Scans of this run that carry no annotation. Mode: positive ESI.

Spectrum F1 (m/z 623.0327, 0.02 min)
623.0316 999
558.0153 348
541.0087 137
540.0057 958
477.9910 377
475.9926 197
457.9870 68
455.9861 229
415.9739 151
413.9790 177
395.9621 47
393.9705 211
353.9562 45
352.9446 44
351.9596 75
333.9501 45
331.9529 111
329.9558 50
291.9374 53
290.9290 46
289.9429 82
269.9369 61

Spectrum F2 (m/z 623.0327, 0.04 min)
623.0330 954
559.0191 49
558.0181 299
541.0103 131
540.0068 999
478.9880 53
477.9888 384
475.9933 219
457.9848 59
455.9888 209
415.9717 137
413.9758 152
393.9687 223
353.9550 70
351.9590 86
333.9443 46
331.9541 108
329.9606 41
291.9427 50
289.9430 62
269.9388 44
125.9952 41

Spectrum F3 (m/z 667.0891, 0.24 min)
623.0364 211
622.0313 999
558.0242 57
540.0132 73
362.9298 39
327.0386 69
326.8860 38
260.8951 57
258.8979 198
242.9235 332
235.0568 86
226.9514 147
219.0860 94
216.9239 44
207.0534 41
192.0832 38
191.0775 238
190.9137 111
185.9554 39
174.9382 164
158.9622 103
122.9264 209

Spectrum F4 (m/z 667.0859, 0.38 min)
624.0443 23
623.0331 126
622.0277 999
621.9426 110
621.8640 26
558.0146 29
540.0045 82
455.9931 20

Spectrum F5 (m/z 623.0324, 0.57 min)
623.0287 907
558.0154 277
541.0118 125
540.0054 999
478.9857 50
477.9859 417
475.9929 249
457.9765 56
455.9904 233
416.9582 46
415.9734 145
413.9754 166
395.9703 44
393.9708 207
353.9524 77
351.9612 91
349.9634 52
331.9517 103
309.9500 48
291.9376 46
289.9419 85
269.9361 71

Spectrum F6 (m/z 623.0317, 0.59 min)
623.0313 871
559.0161 47
558.0190 389
541.0132 104
540.0071 999
478.9816 49
477.9881 420
475.9932 255
457.9807 65
455.9912 239
416.9672 45
415.9756 154
413.9763 155
395.9656 52
393.9671 242
373.9687 44
353.9554 45
351.9605 91
349.9630 44
331.9529 129
289.9419 104
287.9508 46

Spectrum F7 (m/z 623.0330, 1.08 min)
623.0323 922
558.0151 353
541.0119 133
540.0065 999
478.9874 59
477.9897 384
475.9947 238
457.9856 54
455.9866 224
415.9727 139
413.9760 171
395.9680 51
393.9718 222
373.9678 66
353.9519 51
351.9567 76
331.9546 124
309.9484 47
289.9434 86
287.9460 61
269.9358 46
125.9920 49

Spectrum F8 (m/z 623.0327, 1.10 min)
623.0328 919
558.0184 329
541.0105 128
540.0049 999
478.9863 53
477.9890 397
475.9928 249
457.9788 68
455.9862 209
415.9731 147
413.9755 200
393.9659 230
373.9619 48
353.9587 51
351.9587 106
333.9475 45
331.9534 133
329.9582 48
291.9376 52
289.9408 66
287.9491 41
269.9367 43

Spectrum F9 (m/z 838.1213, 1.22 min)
749.9709 45
623.0236 120
622.9694 43
622.1207 34
622.0320 999
621.8678 41
621.7289 31
539.9993 51
218.1007 50
217.0998 306
188.0661 34
173.1060 54
163.0065 31
146.0981 33
145.0624 33
144.0838 211
140.0596 33

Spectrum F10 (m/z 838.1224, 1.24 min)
704.1616 23
645.0079 21
623.0295 108
622.0294 999
621.8880 42
621.7009 28
539.9625 25
506.2280 22
420.0659 21
218.1034 50
217.0957 388
217.0554 43
214.0491 20
199.9825 23
171.0813 29
147.1226 23
145.0876 32
144.0802 326

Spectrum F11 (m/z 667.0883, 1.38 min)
623.0140 116
622.0281 999
621.9341 62
621.7450 31
621.6387 39
548.1227 34
541.4084 37
540.0043 142
477.9860 35
457.9788 39
329.9632 31
301.0548 30

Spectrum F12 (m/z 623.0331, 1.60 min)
623.0325 859
558.0179 324
541.0096 110
540.0072 999
478.9924 52
477.9901 422
475.9941 199
457.9880 93
455.9895 237
415.9705 153
413.9744 140
393.9684 244
373.9637 52
353.9541 52
352.9444 43
351.9618 105
349.9639 45
333.9488 62
331.9531 169
291.9404 50
290.9238 58
289.9450 75

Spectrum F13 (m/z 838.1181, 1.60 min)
624.0316 46
623.0283 145
622.9702 54
622.0283 999
621.8348 25
539.9875 36
218.0968 77
217.0975 360
173.0997 22
171.0889 26
146.0589 22
145.0865 42
144.0826 376

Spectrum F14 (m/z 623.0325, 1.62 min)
623.0325 867
559.0175 42
558.0167 314
541.0077 112
540.0080 999
478.9880 56
477.9890 418
475.9930 265
457.9804 59
455.9839 205
415.9745 123
413.9770 157
393.9693 208
353.9519 62
351.9623 77
331.9528 133
329.9573 46
309.9509 45
290.9283 53
289.9450 84
287.9493 49
125.9927 43

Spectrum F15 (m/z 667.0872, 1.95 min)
623.0228 100
622.9566 63
622.0306 999
558.0077 85
540.0045 105
539.9191 72
527.1829 43
415.9641 40
355.0597 41
167.0545 44

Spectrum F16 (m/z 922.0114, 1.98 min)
922.0250 999
795.0513 54
789.9813 94
678.0010 58
636.9482 54
391.1026 57

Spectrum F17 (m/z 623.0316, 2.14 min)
623.0331 874
558.0162 339
541.0087 130
540.0060 999
478.9863 64
477.9875 425
475.9944 229
457.9833 69
455.9889 248
415.9714 116
413.9755 165
393.9709 215
373.9645 43
353.9561 55
352.9440 42
351.9580 106
331.9535 121
290.9238 44
289.9432 59
269.9335 40
204.9770 44
125.9922 51

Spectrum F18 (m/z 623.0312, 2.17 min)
623.0331 999
559.0168 47
558.0179 312
541.0024 123
540.0049 960
478.9782 56
477.9891 381
475.9937 224
457.9858 56
455.9846 206
415.9718 182
413.9771 149
393.9678 224
353.9549 50
351.9595 81
333.9514 49
331.9540 110
329.9586 53
291.9374 43
289.9439 99
287.9507 50
204.9747 51

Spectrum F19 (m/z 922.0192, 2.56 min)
922.0140 354
774.8142 32
303.0748 54
302.1388 37
302.0750 147
301.0717 999
301.0220 127
279.1100 33
226.0339 48

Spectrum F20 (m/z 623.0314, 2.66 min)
623.0333 872
558.0148 315
541.0134 117
540.0042 999
478.9902 58
477.9897 380
475.9927 206
457.9902 77
455.9824 197
415.9710 137
413.9792 115
393.9712 243
353.9565 45
351.9569 87
333.9449 46
331.9525 101
291.9421 49
289.9462 78
287.9494 44
269.9348 52
245.9379 45
125.9920 58

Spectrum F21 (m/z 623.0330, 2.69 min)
623.0325 836
558.0193 346
541.0049 137
540.0060 999
478.9861 54
477.9889 422
475.9955 235
457.9838 80
455.9886 221
415.9745 165
413.9756 151
395.9597 51
393.9670 218
353.9573 53
351.9589 124
333.9500 49
331.9526 116
291.9410 49
289.9391 95
287.9427 49
269.9364 57
245.9367 48

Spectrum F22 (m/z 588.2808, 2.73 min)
457.1805 94
372.1703 121
328.1496 226
259.0957 259
244.1214 95
243.1315 340
242.0861 107
241.0752 172
231.0974 117
229.1429 98
213.0983 157
200.1000 96
199.1063 572
197.1298 151
187.0656 104
172.1201 125
171.1139 999
171.0729 116
167.0854 127
153.1111 89
143.1192 149
133.1082 82

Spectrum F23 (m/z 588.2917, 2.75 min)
457.1921 61
390.1956 65
347.1256 69
329.1615 74
328.1535 184
272.1590 81
259.0970 124
259.0771 79
244.1415 72
243.1328 140
241.0824 138
231.1004 159
230.0795 77
200.1110 106
199.1104 538
197.1349 177
195.0704 88
172.1136 68
171.1140 999
143.1210 87
143.0941 81
132.0999 61

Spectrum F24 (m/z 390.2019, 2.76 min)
388.1970 86
313.1201 596
301.0754 78
295.1074 449
269.1277 102
268.1113 239
267.1125 999
254.0956 246
253.0984 950
252.0943 83
239.1191 113
225.1059 109
224.1068 197
213.1273 82
208.0706 84
199.0828 92
149.0323 102
148.0780 151
133.0417 84
122.0741 138
120.0843 77
95.0542 98

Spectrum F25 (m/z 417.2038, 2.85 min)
373.1472 300
372.1440 637
330.1376 354
314.1023 470
292.1818 232
290.1068 152
250.1774 189
248.1274 160
247.1316 749
229.1208 149
221.1486 286
219.1364 812
205.1227 938
192.0328 417
189.0888 447
187.1059 151
179.1086 155
163.1138 556
161.0957 999
149.0986 148
145.1072 139
112.0746 362

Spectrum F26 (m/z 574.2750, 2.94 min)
356.1468 272
328.1604 52
297.1323 50
283.1067 46
282.1258 56
242.1179 72
241.1158 312
229.1190 144
229.0916 49
219.1309 54
214.1233 67
213.1225 999
213.0490 46
203.0671 56
202.1227 59
201.1232 245
201.0962 53
199.1428 50
195.1150 48
185.1285 221
168.0906 47
148.0630 48

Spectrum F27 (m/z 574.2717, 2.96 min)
357.1525 50
356.1440 320
347.1145 56
314.1076 41
296.1257 102
268.1218 36
257.0934 34
242.1269 71
241.1193 476
229.1240 58
223.1134 40
219.1307 50
214.1258 115
213.1245 999
201.1235 146
194.0832 46
185.1272 122
167.1196 48
153.1036 52
124.1145 52
102.0570 38
98.1002 44

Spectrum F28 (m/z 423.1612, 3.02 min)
423.1623 102
347.6980 62
317.1234 61
299.1157 82
267.1428 52
267.0661 64
249.1448 161
249.1179 53
248.1357 93
247.1301 999
238.1172 56
220.1500 56
217.0764 55
213.0750 109
182.0785 59
174.0842 54
155.1603 51
148.0763 83
148.0517 57
146.9852 59
136.0791 52
127.0564 59

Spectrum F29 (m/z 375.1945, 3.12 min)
330.1283 76
289.0946 67
288.0904 116
250.1745 113
243.1279 50
241.1244 57
229.1566 64
205.1228 106
193.0710 49
178.1297 51
177.1262 214
164.1219 155
164.0892 58
163.1136 999
163.0770 284
162.0174 53
159.1055 53
145.1037 47
137.0996 73
135.0817 266
132.0789 132
105.0708 63

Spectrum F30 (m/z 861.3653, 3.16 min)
714.3268 166
643.2680 219
625.2553 331
625.2050 145
515.2255 127
514.2366 357
514.1909 124
497.2252 187
496.2184 469
488.2005 141
468.2228 171
414.1888 142
413.1827 356
395.1767 183
379.1559 160
349.1479 125
302.1341 212
302.1008 126
231.0961 335
227.0978 135
219.0992 301
159.0924 999

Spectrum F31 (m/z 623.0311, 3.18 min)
623.0327 857
558.0168 314
541.0103 109
540.0053 999
478.9853 48
477.9889 426
475.9928 203
457.9802 73
455.9853 229
415.9725 116
413.9793 134
395.9661 52
393.9702 237
351.9594 93
333.9488 69
331.9488 140
329.9612 53
291.9399 45
289.9434 79
287.9481 62
269.9362 49
125.9925 50

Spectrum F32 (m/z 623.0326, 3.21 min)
623.0325 935
559.0117 49
558.0189 298
541.0094 133
540.0059 999
478.9842 48
477.9893 418
475.9948 243
457.9832 73
455.9873 174
416.9535 43
415.9722 144
413.9767 137
393.9691 238
351.9571 84
333.9487 46
331.9539 136
329.9562 79
311.9445 55
289.9441 65
287.9445 46
274.9312 55

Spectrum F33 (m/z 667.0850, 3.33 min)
623.0250 187
622.0342 999
621.9099 62
581.2431 82
540.0262 66
535.2133 76
477.9975 89
473.2101 98
328.1617 63
315.1579 80
299.1391 63
275.1106 83
274.0886 75
270.1101 79
241.1053 67
240.1330 61
229.1594 126
215.1419 86
213.0846 66
195.0938 61
189.1066 78
102.0608 74

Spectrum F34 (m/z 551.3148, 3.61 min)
551.3144 999
533.2986 50
489.2467 90
488.2458 298
427.3051 57
426.3008 141
364.2341 133
363.2308 354
346.2274 56
345.2199 264
335.2370 54
327.2071 50
253.1603 60
251.1416 70
239.1416 81
235.1505 42
227.1419 41
225.1260 54
208.0644 124
187.1093 63
185.0962 137
126.0234 203

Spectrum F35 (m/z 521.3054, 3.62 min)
521.3012 999
503.2903 70
496.0755 51
398.2911 96
397.2917 109
397.2340 70
396.2881 700
378.2805 118
377.2985 53
291.0974 51
268.1833 54
267.1508 52
253.1760 61
229.1492 49
215.0898 52
213.0835 48
210.0610 57
197.1291 54
148.0781 105
145.0867 49
126.0242 56
120.0817 58

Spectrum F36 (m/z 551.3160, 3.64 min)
551.3109 999
489.2465 110
488.2493 482
426.3005 224
426.2621 104
364.2312 210
363.2291 636
346.2239 94
345.2214 313
335.2361 105
327.2162 76
241.1609 70
239.1450 191
235.1482 99
209.1351 74
208.0652 162
199.1050 74
187.1120 82
185.0947 179
161.1313 72
149.0980 69
126.0246 332

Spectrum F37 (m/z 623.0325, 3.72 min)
623.0309 884
558.0164 314
541.0087 103
540.0056 999
478.9855 62
477.9888 404
475.9927 237
457.9865 72
455.9866 203
415.9735 137
413.9771 135
395.9614 54
393.9704 206
373.9651 43
351.9591 90
333.9497 54
331.9531 109
291.9356 47
290.9247 61
289.9449 98
287.9465 49
274.9322 45

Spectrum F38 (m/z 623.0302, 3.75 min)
623.0326 839
558.0168 283
541.0021 112
540.0058 999
478.9875 44
477.9896 410
475.9933 239
457.9844 66
455.9842 214
415.9704 144
413.9730 143
393.9687 225
391.9724 57
373.9621 43
351.9597 83
331.9536 152
329.9600 43
291.9405 61
289.9444 49
287.9448 58
274.9306 43
269.9347 56

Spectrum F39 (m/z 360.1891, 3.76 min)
284.1082 229
283.1057 870
268.0855 247
266.0825 173
256.1162 209
255.1120 999
242.0988 140
241.0959 725
240.0917 340
238.0820 177
229.0990 89
227.1145 237
227.0837 96
226.0770 123
217.1206 100
213.1018 154
212.0990 77
210.0940 147
189.1289 106
175.1118 99
149.0969 69
135.0800 148

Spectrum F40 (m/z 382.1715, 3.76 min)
364.1205 70
352.1541 85
351.1407 74
350.1478 999
335.1173 103
305.0838 150
278.0944 101
235.1207 91
217.1251 284
202.1238 70
197.1342 83
191.1225 68
190.1324 68
189.1280 102
180.0829 83
179.0726 307
175.0718 83
148.0084 127
137.1431 65
134.1066 60
133.0547 70
116.0584 63

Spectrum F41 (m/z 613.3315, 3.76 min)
389.1819 164
314.1102 78
303.1498 136
302.1480 999
302.0920 98
266.1844 78
259.0804 63
239.1438 85
229.1457 68
225.1633 167
215.1356 84
213.1207 66
205.1007 64
205.0837 70
197.1709 104
197.1202 75
194.0871 80
189.0702 62
188.0701 95
185.0926 98
169.1717 136
157.0948 126

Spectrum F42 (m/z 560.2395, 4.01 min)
558.2438 999
557.3073 73
557.2335 58
525.2803 95
494.1915 66
462.2541 63
462.2077 67
354.1858 58
337.2564 147
319.2487 56
302.1248 68
297.1237 58
213.1618 170
208.0618 112
208.0339 55
199.1461 153
175.1545 71
175.1128 68
161.1294 77
159.1169 81
157.0993 59
126.0232 142

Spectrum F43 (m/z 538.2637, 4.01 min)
536.2646 113
520.2556 56
519.2585 97
518.2594 185
502.2521 67
501.2454 64
500.2482 290
500.1838 46
485.2389 57
484.2431 93
412.2611 161
411.2476 389
411.1656 38
394.2179 36
393.2412 125
376.2263 36
375.2327 53
359.2426 80
347.2314 46
337.2497 34
149.9997 69
148.0054 999

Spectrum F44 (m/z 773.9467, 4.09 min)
517.3006 33
516.2966 108
500.2876 26
499.2895 86
498.2860 273
482.2771 38
481.2794 122
480.2762 421
464.2664 86
463.2686 292
462.2654 999
338.2543 39
337.2510 156
319.2419 29

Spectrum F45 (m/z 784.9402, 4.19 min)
540.2806 94
539.2845 305
538.2800 999
521.2723 87
520.2699 258
516.2929 72
503.2673 33
502.2609 116
499.2812 40
498.2836 221
484.2442 31
482.2762 36
481.2833 84
480.2778 383
464.2706 76
463.2694 316
462.2655 927
462.1478 31
413.2623 82
338.2514 34
337.2503 210
319.2364 43

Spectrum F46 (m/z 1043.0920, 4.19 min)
1033.5946 123
1032.5946 218
1031.5972 381
1013.5787 36
541.2806 28
540.2803 100
539.2825 320
538.2802 999
520.2667 67
518.3018 47
517.2974 116
516.2988 382
500.2912 66
499.2883 154
498.2874 598
482.2796 49
481.2809 133
480.2786 538
464.2575 49
463.2699 134
462.2655 572
337.2529 50

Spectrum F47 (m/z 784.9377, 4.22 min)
540.2866 111
539.2847 303
538.2805 999
522.2691 28
521.2645 65
520.2677 205
517.2969 29
516.3022 68
503.2607 37
502.2579 93
499.2944 48
498.2851 162
481.2792 123
480.2765 361
464.2687 69
463.2689 252
462.2660 853
413.2680 104
395.2532 37
338.2589 27
337.2528 161
319.2395 37

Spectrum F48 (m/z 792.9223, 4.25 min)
560.2628 49
554.2509 77
539.2820 98
538.2850 260
520.2705 40
519.2377 33
518.2234 55
516.2999 38
500.2177 127
500.1541 39
499.2981 50
498.2908 189
482.2808 48
481.2791 105
480.2720 327
464.2659 86
463.2695 330
462.2656 999
338.2479 46
337.2512 205
319.2502 38
208.0629 40

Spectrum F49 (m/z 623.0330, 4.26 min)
623.0321 916
558.0174 354
541.0056 126
540.0062 999
478.9893 44
477.9896 411
475.9942 237
457.9810 77
455.9891 197
415.9723 152
413.9761 148
393.9714 227
373.9640 48
353.9550 48
351.9605 88
331.9531 125
329.9599 49
290.9286 48
289.9427 68
287.9459 46
269.9389 48
125.9934 45

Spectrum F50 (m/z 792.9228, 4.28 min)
561.2712 33
560.2574 71
554.2486 44
539.2815 70
538.2756 279
520.2621 90
516.2832 61
502.2434 30
501.2199 36
500.2084 94
499.2930 54
498.2875 164
481.2819 122
480.2755 303
464.2642 91
463.2690 275
463.1952 35
462.2669 999
462.1791 45
338.2552 75
337.2515 218
126.0242 29

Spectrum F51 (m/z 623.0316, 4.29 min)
623.0338 999
559.0175 46
558.0181 357
541.0078 118
540.0056 974
478.9889 51
477.9889 446
475.9945 219
457.9852 75
455.9876 216
415.9714 146
413.9773 147
393.9698 223
373.9649 46
353.9517 48
351.9606 102
331.9531 129
329.9591 50
290.9296 46
289.9441 71
269.9352 46
125.9936 40

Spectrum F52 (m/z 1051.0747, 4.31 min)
1033.6174 50
1033.5824 50
1032.5970 121
1031.5950 160
560.2608 47
540.2795 51
539.2821 199
538.2808 999
520.2727 92
517.2984 102
516.2977 371
500.2926 64
499.2872 113
498.2878 549
482.2800 49
481.2832 151
480.2773 507
480.2082 53
464.2644 44
463.2710 175
462.2658 471
337.2569 59

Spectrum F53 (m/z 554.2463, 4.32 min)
554.2454 999
538.2336 25
537.2432 20
536.2316 128
536.1310 18
519.2276 20
518.2280 31
500.2026 22
500.1505 9
484.2280 11
369.3244 9
297.9890 8
175.1120 17
163.9793 9
163.1294 9
148.0028 23

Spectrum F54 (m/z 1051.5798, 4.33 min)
1034.5922 43
1033.6033 57
1033.5194 34
1032.6007 78
1031.5996 149
560.2631 39
540.2775 55
539.2851 303
538.2822 999
533.3246 35
520.2740 63
518.2941 38
517.2972 91
516.2955 268
499.2872 130
498.2874 454
482.2810 35
481.2787 117
480.2756 390
464.2647 43
463.2726 128
462.2690 482

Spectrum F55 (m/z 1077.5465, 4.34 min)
562.2277 35
561.2660 40
560.2651 183
539.2741 57
538.2822 143
520.2712 31
516.2897 116
500.2865 34
499.2936 96
498.2931 355
498.2316 32
482.2663 60
481.2831 136
480.2741 413
465.2714 38
464.2743 108
463.2725 222
462.2649 999
462.1780 48
338.2553 90
337.2554 148
319.2435 38

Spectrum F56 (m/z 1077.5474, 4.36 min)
562.2513 28
561.2591 94
560.2640 245
540.2632 35
539.2912 55
538.2832 214
520.2625 47
516.2980 130
500.2670 26
499.2889 76
498.2907 302
498.2081 25
482.2846 63
481.2764 95
480.2755 432
465.2807 37
464.2750 104
463.2684 298
462.2675 999
462.1411 35
337.2499 152
319.2375 35

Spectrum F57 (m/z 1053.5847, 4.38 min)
1053.5917 53
561.2660 44
560.2738 49
540.2863 101
539.2853 330
538.2805 999
538.1727 59
521.2585 41
520.2738 191
516.2899 41
503.2731 50
502.2590 79
499.2878 74
498.2846 147
481.2837 83
480.2782 189
464.2587 36
463.2645 127
462.2668 418
413.2636 96
338.2566 38
337.2557 63

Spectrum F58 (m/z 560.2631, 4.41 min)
560.2599 999
558.2372 76
558.1949 39
557.1887 33
554.2440 68
524.2328 41
516.2040 26
506.2429 32
464.2538 35
338.2446 31
337.2479 65
333.1393 30
253.1888 35
244.0152 51
243.1687 26
215.1881 26
213.1717 24
199.1494 37
187.1505 38
175.1414 26
163.1458 29
151.1341 27

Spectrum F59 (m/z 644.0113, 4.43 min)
572.2604 62
560.2759 87
557.2418 88
556.2451 110
555.2454 139
554.2430 999
536.1917 58
520.2329 121
518.2042 59
503.2542 57
502.1888 88
484.2192 62
467.3618 61
466.3459 59
463.2453 59
462.2728 105
448.3313 59
397.3040 94
372.1619 57
301.1291 62
267.2117 88
185.1366 101

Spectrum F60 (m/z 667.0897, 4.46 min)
623.0269 175
622.9715 51
622.0302 999
621.8920 50
614.1839 43
572.2459 37
566.2482 59
558.0068 103
555.2661 43
554.2247 45
539.9943 42
492.2320 37
489.3824 39
489.3164 44
488.3894 72
488.3370 55
367.2321 36
346.1694 38
327.0777 37
311.2557 39
203.1503 37
161.1300 41

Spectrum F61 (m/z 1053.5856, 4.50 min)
1053.5813 48
560.2769 53
560.2249 60
540.2861 47
539.2892 224
538.2809 999
538.1796 54
538.1339 44
521.2715 115
520.2684 142
520.2320 94
502.2117 56
481.2844 43
464.2765 47
463.2396 54
462.2784 137
462.2409 49
413.2556 49
413.2237 57
395.2569 48
314.1228 45
177.0438 59

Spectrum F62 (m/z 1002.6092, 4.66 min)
500.3026 28
483.2963 44
482.2918 137
466.2838 95
465.2849 322
464.2812 999
339.2674 26

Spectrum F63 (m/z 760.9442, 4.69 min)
524.2896 50
523.2896 177
522.2839 537
506.2776 28
505.2785 72
504.2746 268
500.3096 25
500.2831 24
487.2710 66
486.2620 274
483.2893 32
482.2890 131
480.2790 27
467.2823 29
466.2815 109
465.2839 386
464.2815 999
462.2680 93
339.2682 30
208.0640 28
148.0062 58
126.0229 23

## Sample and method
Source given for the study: animalia
Instrument: maXis
Preparation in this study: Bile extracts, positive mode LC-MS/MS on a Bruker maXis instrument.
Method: positive mode LC-MS/MS, maXis
Material: bile
Title: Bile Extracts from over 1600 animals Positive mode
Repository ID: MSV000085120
